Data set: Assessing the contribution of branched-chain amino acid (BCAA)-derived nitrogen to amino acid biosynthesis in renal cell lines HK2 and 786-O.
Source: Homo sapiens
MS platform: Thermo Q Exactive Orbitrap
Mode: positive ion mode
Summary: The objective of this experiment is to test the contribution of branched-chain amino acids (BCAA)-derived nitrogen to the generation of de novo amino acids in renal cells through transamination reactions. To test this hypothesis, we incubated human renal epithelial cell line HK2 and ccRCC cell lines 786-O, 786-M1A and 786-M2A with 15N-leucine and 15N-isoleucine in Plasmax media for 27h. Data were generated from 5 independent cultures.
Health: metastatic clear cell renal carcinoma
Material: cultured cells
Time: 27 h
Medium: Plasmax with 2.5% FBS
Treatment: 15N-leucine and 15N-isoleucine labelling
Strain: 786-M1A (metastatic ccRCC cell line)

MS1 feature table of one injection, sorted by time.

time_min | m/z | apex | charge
6.89 | 366.547 | 1.2e5 | -
6.91 | 656.067 | 5.0e5 | -
6.91 | 181.037 | 3.6e5 | -
6.91 | 345.001 | 2.0e5 | -
6.91 | 557.051 | 1.8e5 | -
6.93 | 289.040 | 3.2e5 | -
6.93 | 601.066 | 1.6e5 | -
6.93 | 553.556 | 1.6e5 | -
6.93 | 654.070 | 1.6e5 | -
6.95 | 162.057 | 5.9e5 | -
6.95 | 664.055 | 4.0e5 | -
6.95 | 339.047 | 2.3e5 | -
6.95 | 502.013 | 1.8e5 | -
6.95 | 472.553 | 1.3e5 | -
6.95 | 337.049 | 1.3e5 | -
6.95 | 549.062 | 1.2e5 | -
6.97 | 283.049 | 7.6e5 | -
6.97 | 723.048 | 4.2e5 | -
6.97 | 538.162 | 2.3e5 | -
6.97 | 708.070 | 2.0e5 | -
6.97 | 722.046 | 8.4e4 | -
6.99 | 660.061 | 9.3e5 | -
6.99 | 179.040 | 8.3e5 | -
6.99 | 156.983 | 4.0e5 | -
6.99 | 724.010 | 1.8e5 | -
6.99 | 666.051 | 1.6e5 | -
7.01 | 442.058 | 1.1e6 | -
7.01 | 718.019 | 7.9e5 | -
7.01 | 395.046 | 6.9e5 | -
7.01 | 720.016 | 6.0e5 | -
7.01 | 162.170 | 6.0e5 | -
7.01 | 79.229 | 4.1e5 | -
7.01 | 445.053 | 4.1e5 | -
7.01 | 79.007 | 3.4e5 | -
7.01 | 79.227 | 3.3e5 | -
7.01 | 344.040 | 3.0e5 | -
7.01 | 79.451 | 2.9e5 | -
7.01 | 79.005 | 2.5e5 | -
7.01 | 343.004 | 2.4e5 | -
7.01 | 79.449 | 2.3e5 | -
7.01 | 420.549 | 2.2e5 | -
7.01 | 79.673 | 1.8e5 | -
7.01 | 78.784 | 1.1e5 | -
7.03 | 495.061 | 1.1e6 | -
7.03 | 554.055 | 1.1e6 | -
7.03 | 605.061 | 1.1e6 | 1
7.03 | 551.059 | 8.3e5 | -
7.03 | 555.053 | 6.8e5 | -
7.03 | 716.022 | 6.7e5 | -
7.03 | 603.064 | 6.6e5 | -
7.03 | 550.061 | 5.8e5 | -
7.03 | 556.052 | 5.8e5 | -
7.03 | 418.552 | 2.9e5 | -
7.03 | 392.050 | 2.3e5 | -
7.03 | 239.147 | 1.8e5 | -
7.03 | 78.785 | 1.6e5 | -
7.05 | 658.064 | 9.5e5 | -
7.05 | 177.043 | 8.8e5 | -
7.05 | 611.052 | 3.2e5 | -
7.05 | 119.049 | 2.9e5 | -
7.05 | 419.550 | 2.8e5 | -
7.05 | 452.043 | 2.4e5 | -
7.05 | 79.671 | 1.3e5 | -
7.05 | 85.027 | 8.8e4 | -
7.07 | 553.057 | 1.1e6 | -
7.07 | 450.046 | 9.7e5 | -
7.07 | 389.055 | 5.6e5 | -
7.07 | 505.046 | 4.8e5 | -
7.07 | 722.013 | 4.3e5 | -
7.07 | 98.984 | 4.3e5 | -
7.07 | 447.049 | 4.1e5 | -
7.07 | 714.025 | 3.8e5 | -
7.07 | 504.011 | 2.1e5 | -
7.07 | 170.096 | 1.0e5 | -
7.10 | 397.043 | 3.2e5 | -
7.10 | 408.367 | 2.4e5 | -
7.12 | 496.419 | 2.0e5 | -
7.12 | 540.445 | 1.3e5 | -
7.14 | 89.059 | 1.0e5 | -
7.16 | 223.107 | 4.7e5 | -
7.18 | 333.029 | 5.2e5 | -
7.18 | 91.054 | 1.6e5 | -
7.20 | 122.081 | 1.1e6 | -
7.20 | 103.039 | 8.4e5 | -
7.20 | 162.080 | 7.8e5 | -
7.20 | 203.052 | 7.3e5 | -
7.20 | 98.984 | 6.4e5 | -
7.20 | 162.143 | 6.3e5 | -
7.20 | 261.089 | 4.1e5 | -
7.20 | 174.033 | 4.0e5 | -
7.20 | 158.081 | 3.4e5 | -
7.20 | 95.049 | 1.8e5 | -
7.20 | 132.101 | 1.6e5 | -
7.20 | 284.003 | 1.5e5 | -
7.22 | 226.044 | 4.8e5 | -
7.22 | 160.133 | 3.6e5 | -
7.22 | 122.096 | 2.9e5 | -
7.22 | 256.164 | 1.8e5 | -
7.24 | 91.988 | 9.5e4 | -
7.29 | 165.119 | 6.5e5 | -
7.31 | 161.944 | 4.6e5 | -
7.31 | 313.175 | 3.4e5 | -
7.31 | 452.393 | 3.2e5 | -
7.33 | 146.980 | 6.7e5 | -
7.33 | 162.153 | 4.8e5 | -
7.33 | 537.164 | 3.6e5 | -
7.35 | 149.023 | 6.5e5 | -
7.35 | 151.096 | 3.5e5 | -
7.35 | 123.055 | 3.1e5 | -
7.35 | 610.180 | 2.7e5 | -
7.35 | 80.948 | 2.5e5 | -
7.37 | 162.171 | 6.7e5 | -
7.37 | 139.017 | 4.4e5 | -
7.37 | 115.094 | 2.5e5 | -
7.39 | 88.075 | 7.2e5 | -
7.39 | 132.065 | 1.1e5 | -
7.41 | 118.071 | 2.5e5 | -
7.41 | 289.256 | 1.9e5 | -
7.43 | 380.335 | 2.5e5 | -
7.43 | 157.097 | 2.2e5 | -
7.43 | 144.065 | 1.0e5 | -
7.46 | 162.139 | 6.1e5 | -
7.46 | 114.066 | 4.1e5 | -
7.46 | 100.075 | 3.9e5 | -
7.48 | 162.075 | 5.0e5 | -
7.48 | 327.157 | 3.7e5 | -
7.48 | 132.101 | 2.0e5 | -
7.48 | 444.066 | 1.7e5 | -
7.48 | 138.066 | 1.7e5 | -
7.48 | 354.201 | 1.5e5 | -
7.50 | 270.957 | 3.0e5 | -
7.50 | 180.159 | 2.3e5 | -
7.50 | 170.117 | 1.8e5 | -
7.52 | 111.116 | 1.1e6 | -
7.52 | 142.122 | 2.5e5 | -
7.52 | 300.200 | 1.2e5 | -
7.54 | 98.984 | 6.8e5 | -
7.54 | 234.133 | 2.0e5 | -
7.54 | 207.158 | 1.7e5 | -
7.54 | 116.106 | 1.1e5 | -
7.54 | 366.131 | 1.1e5 | -
7.54 | 395.355 | 1.0e5 | -
7.56 | 156.138 | 4.3e5 | -
7.58 | 144.101 | 7.3e5 | -
7.58 | 204.086 | 2.9e5 | -
7.58 | 306.180 | 1.6e5 | -
7.58 | 147.022 | 1.1e5 | -
7.58 | 168.122 | 9.6e4 | -
7.61 | 162.054 | 4.1e5 | -
7.61 | 302.146 | 1.4e5 | -
7.63 | 408.367 | 2.0e5 | -
7.63 | 155.117 | 9.4e4 | -
7.65 | 198.185 | 1.9e5 | -
7.65 | 97.039 | 1.1e5 | -
7.65 | 85.047 | 9.0e4 | -
7.67 | 139.050 | 1.5e5 | -
7.67 | 333.187 | 1.0e5 | -
7.69 | 88.075 | 7.2e5 | -
7.69 | 222.169 | 2.3e5 | -
7.69 | 262.143 | 2.3e5 | -
7.69 | 298.096 | 2.2e5 | -
7.69 | 82.052 | 1.3e5 | -
7.69 | 228.122 | 1.2e5 | -
7.69 | 199.180 | 1.0e5 | -
7.69 | 425.364 | 8.5e4 | -
7.71 | 146.165 | 7.6e5 | -
7.71 | 102.127 | 4.5e5 | -
7.71 | 432.067 | 2.1e5 | -
7.71 | 350.325 | 1.7e5 | -
7.71 | 212.086 | 1.4e5 | -
7.71 | 141.091 | 1.0e5 | -
7.73 | 136.075 | 9.7e5 | -
7.73 | 198.088 | 4.5e5 | -
7.73 | 342.201 | 3.9e5 | -
7.73 | 246.094 | 2.2e5 | -
7.73 | 193.133 | 1.6e5 | -
7.73 | 212.127 | 1.2e5 | -
7.73 | 144.138 | 8.8e4 | -
7.75 | 241.154 | 1.0e6 | -
7.75 | 270.180 | 1.4e5 | -
7.75 | 538.161 | 1.4e5 | -
7.75 | 109.101 | 9.5e4 | -
7.78 | 98.984 | 6.6e5 | -
7.78 | 424.361 | 2.5e5 | -
7.78 | 145.097 | 2.3e5 | -
7.78 | 390.283 | 1.6e5 | -
7.78 | 600.466 | 9.1e4 | -
7.78 | 129.127 | 9.0e4 | -
7.80 | 247.078 | 6.0e5 | 1
7.80 | 204.122 | 3.2e5 | -
7.80 | 430.070 | 2.0e5 | -
7.80 | 125.090 | 1.7e5 | -
7.80 | 250.987 | 1.1e5 | -
7.80 | 148.034 | 1.1e5 | -
7.80 | 343.204 | 1.1e5 | -
7.80 | 80.049 | 9.2e4 | -
7.80 | 309.041 | 8.8e4 | -
7.82 | 280.164 | 2.2e5 | -
7.82 | 512.414 | 1.6e5 | -
7.82 | 462.145 | 9.5e4 | -
7.82 | 419.314 | 8.7e4 | -
7.84 | 166.053 | 1.1e6 | -
7.84 | 346.030 | 2.6e5 | -
7.84 | 306.253 | 1.2e5 | -
7.84 | 142.086 | 1.0e5 | -
7.86 | 102.074 | 9.2e4 | -
7.90 | 166.097 | 2.2e5 | -
7.92 | 98.984 | 6.4e5 | -
7.92 | 239.148 | 1.7e5 | -
7.92 | 336.309 | 1.3e5 | -
7.92 | 364.341 | 1.2e5 | -
7.92 | 155.106 | 1.0e5 | -
7.94 | 88.075 | 6.5e5 | -
7.94 | 172.120 | 1.8e5 | -
7.94 | 188.035 | 1.4e5 | -
7.94 | 227.200 | 8.9e4 | -
7.97 | 193.143 | 3.1e5 | -
7.97 | 343.233 | 1.5e5 | -
7.97 | 210.169 | 8.7e4 | -
7.99 | 332.184 | 3.8e5 | -
8.01 | 291.020 | 1.5e5 | -
8.01 | 151.111 | 1.0e5 | -
8.01 | 584.471 | 9.2e4 | -
8.01 | 230.139 | 8.4e4 | -
8.03 | 277.088 | 9.5e5 | 1
8.03 | 148.096 | 2.3e5 | -
8.05 | 527.433 | 8.6e4 | -
8.07 | 130.086 | 2.5e5 | -
8.07 | 269.039 | 2.0e5 | -
8.07 | 242.157 | 1.6e5 | -
8.07 | 112.120 | 1.2e5 | -
8.09 | 175.107 | 1.1e6 | 1
8.09 | 146.165 | 7.5e5 | -
8.09 | 140.010 | 3.5e5 | -
8.09 | 248.060 | 1.5e5 | -
8.09 | 155.046 | 1.2e5 | -
8.09 | 85.051 | 8.5e4 | -
8.11 | 197.089 | 1.8e5 | -
8.11 | 165.113 | 1.4e5 | -
8.11 | 388.252 | 9.1e4 | -
8.16 | 88.075 | 6.3e5 | -
8.16 | 163.053 | 1.4e5 | -
8.18 | 335.156 | 2.3e5 | 1
8.18 | 215.023 | 1.0e5 | -
8.20 | 250.118 | 8.6e4 | -
8.22 | 189.073 | 9.3e4 | -
8.24 | 614.481 | 1.0e5 | -
8.24 | 274.186 | 8.6e4 | -
8.26 | 84.044 | 1.1e6 | -
8.31 | 127.086 | 1.7e5 | -
8.31 | 236.112 | 1.6e5 | -
8.33 | 257.148 | 1.6e5 | -
8.33 | 275.257 | 1.3e5 | -
8.37 | 276.195 | 5.8e5 | -
8.37 | 413.264 | 1.2e5 | -
8.37 | 200.200 | 9.5e4 | -
8.39 | 309.202 | 4.0e5 | -
8.39 | 344.090 | 2.1e5 | -
8.39 | 180.101 | 1.0e5 | -
8.41 | 144.927 | 9.0e4 | -
8.48 | 128.107 | 1.6e5 | -
8.50 | 263.073 | 5.5e5 | 1
8.50 | 240.107 | 1.4e5 | -
8.50 | 187.998 | 1.1e5 | -
8.52 | 344.033 | 2.2e5 | -
8.52 | 316.187 | 1.2e5 | -
8.52 | 173.080 | 9.0e4 | -
8.54 | 234.917 | 2.9e5 | -
8.54 | 274.909 | 1.2e5 | -
8.56 | 244.078 | 1.8e5 | -
8.56 | 168.945 | 1.6e5 | -
8.56 | 350.986 | 1.2e5 | -
8.56 | 202.921 | 1.1e5 | -
8.63 | 102.055 | 5.4e5 | -
8.63 | 348.989 | 9.6e4 | -
8.67 | 203.052 | 7.8e5 | 1
8.67 | 338.265 | 9.6e4 | -
8.69 | 261.159 | 1.0e5 | -
8.71 | 125.071 | 2.5e5 | -
8.71 | 180.044 | 2.5e5 | -
8.71 | 134.081 | 1.7e5 | -
8.71 | 269.993 | 1.5e5 | -
8.71 | 142.116 | 1.4e5 | -
8.71 | 146.081 | 1.3e5 | -
8.71 | 129.065 | 1.0e5 | -
8.71 | 112.050 | 9.8e4 | -
8.73 | 126.021 | 6.0e5 | -
8.75 | 118.086 | 4.9e5 | -
8.75 | 117.067 | 4.7e5 | -
8.75 | 204.123 | 1.9e5 | -
8.75 | 89.071 | 1.6e5 | -
8.75 | 94.065 | 1.2e5 | -
8.75 | 225.122 | 9.6e4 | -
8.75 | 170.128 | 9.6e4 | -
8.77 | 164.029 | 5.8e5 | -
8.77 | 310.234 | 3.3e5 | -
8.77 | 141.138 | 3.2e5 | -
8.77 | 405.198 | 2.8e5 | -
8.77 | 120.061 | 2.1e5 | -
8.77 | 305.068 | 2.0e5 | -
8.77 | 190.049 | 1.6e5 | -
8.77 | 556.440 | 1.4e5 | -
8.77 | 304.299 | 1.4e5 | -
8.77 | 172.132 | 1.2e5 | -
8.77 | 112.069 | 1.1e5 | -
8.77 | 120.051 | 1.0e5 | -
8.77 | 156.101 | 9.7e4 | -
8.77 | 323.159 | 9.2e4 | -
8.77 | 247.226 | 9.0e4 | -
8.77 | 122.060 | 8.7e4 | -
8.79 | 375.116 | 3.6e5 | -
8.79 | 316.283 | 2.2e5 | -
8.79 | 172.169 | 9.3e4 | -
8.82 | 427.153 | 1.6e5 | -
8.82 | 446.065 | 1.5e5 | -
8.82 | 223.096 | 1.5e5 | -
8.82 | 212.080 | 1.3e5 | -
8.84 | 406.130 | 4.4e5 | -
8.84 | 212.083 | 3.8e5 | -
8.84 | 311.025 | 2.5e5 | -
8.84 | 240.170 | 1.5e5 | -
8.84 | 143.081 | 1.5e5 | -
8.84 | 283.164 | 1.2e5 | -
8.84 | 297.147 | 9.7e4 | -
8.84 | 158.173 | 9.0e4 | -
8.84 | 97.076 | 8.5e4 | -
8.86 | 385.127 | 9.9e5 | -
8.86 | 445.163 | 8.6e5 | 1
8.86 | 169.985 | 7.3e5 | -
8.86 | 275.102 | 6.6e5 | -
8.86 | 193.094 | 3.9e5 | -
8.86 | 316.981 | 3.5e5 | -
8.86 | 161.091 | 3.1e5 | -
8.86 | 233.062 | 3.1e5 | -
8.86 | 256.165 | 2.4e5 | -
8.86 | 320.242 | 2.2e5 | -
8.86 | 274.091 | 2.1e5 | -
8.86 | 212.124 | 1.7e5 | -
8.86 | 392.286 | 1.4e5 | -
8.86 | 528.068 | 1.1e5 | -
8.86 | 292.101 | 1.0e5 | -
8.86 | 483.407 | 1.0e5 | -
8.88 | 381.072 | 8.6e5 | -
8.88 | 386.124 | 2.9e5 | 1
8.88 | 441.995 | 2.5e5 | -
8.88 | 294.999 | 2.2e5 | -
8.88 | 567.009 | 2.1e5 | -
8.88 | 358.196 | 1.5e5 | -
8.88 | 588.991 | 1.3e5 | -
8.88 | 596.214 | 1.3e5 | -
8.88 | 121.062 | 1.2e5 | -
8.88 | 95.060 | 1.1e5 | -
8.88 | 139.086 | 9.4e4 | -
8.88 | 147.080 | 9.3e4 | -
8.90 | 288.252 | 8.2e5 | -
8.90 | 232.190 | 2.7e5 | -
8.90 | 120.070 | 2.3e5 | -
8.90 | 220.181 | 1.9e5 | -
8.90 | 448.062 | 1.7e5 | -
8.90 | 463.977 | 1.5e5 | -
8.90 | 234.088 | 1.4e5 | -
8.90 | 540.445 | 1.2e5 | -
8.90 | 212.178 | 1.1e5 | -
8.90 | 168.068 | 9.4e4 | -
8.92 | 195.087 | 6.8e5 | -
8.92 | 506.087 | 2.4e5 | -
8.92 | 211.012 | 1.5e5 | -
8.92 | 400.027 | 1.1e5 | -
8.92 | 276.106 | 9.2e4 | -
8.94 | 310.112 | 3.0e5 | -
8.94 | 670.042 | 2.3e5 | 1
8.94 | 126.037 | 1.5e5 | -
8.94 | 212.065 | 1.5e5 | -
8.94 | 388.225 | 1.5e5 | -
8.94 | 189.123 | 1.2e5 | -
8.94 | 331.152 | 1.1e5 | -
8.94 | 692.023 | 1.0e5 | -
8.94 | 401.193 | 9.7e4 | -
8.94 | 120.053 | 8.5e4 | -
8.96 | 88.075 | 6.4e5 | -
8.96 | 279.158 | 4.4e5 | -
8.96 | 196.080 | 3.9e5 | -
8.96 | 126.025 | 3.1e5 | -
8.96 | 245.079 | 2.8e5 | -
8.96 | 177.054 | 2.2e5 | -
8.96 | 251.175 | 1.9e5 | -
8.96 | 400.243 | 1.9e5 | -
8.96 | 260.221 | 1.6e5 | -
8.96 | 139.050 | 1.6e5 | -
8.96 | 147.168 | 1.3e5 | -
8.96 | 495.108 | 9.5e4 | -
8.96 | 178.107 | 9.3e4 | -
8.96 | 721.557 | 9.2e4 | -
8.96 | 126.005 | 9.2e4 | -
8.96 | 226.106 | 9.0e4 | -
8.96 | 149.999 | 8.5e4 | -
8.98 | 484.104 | 8.5e5 | 1
8.98 | 398.032 | 5.8e5 | -
8.98 | 127.021 | 5.2e5 | -
8.98 | 359.090 | 5.1e5 | -
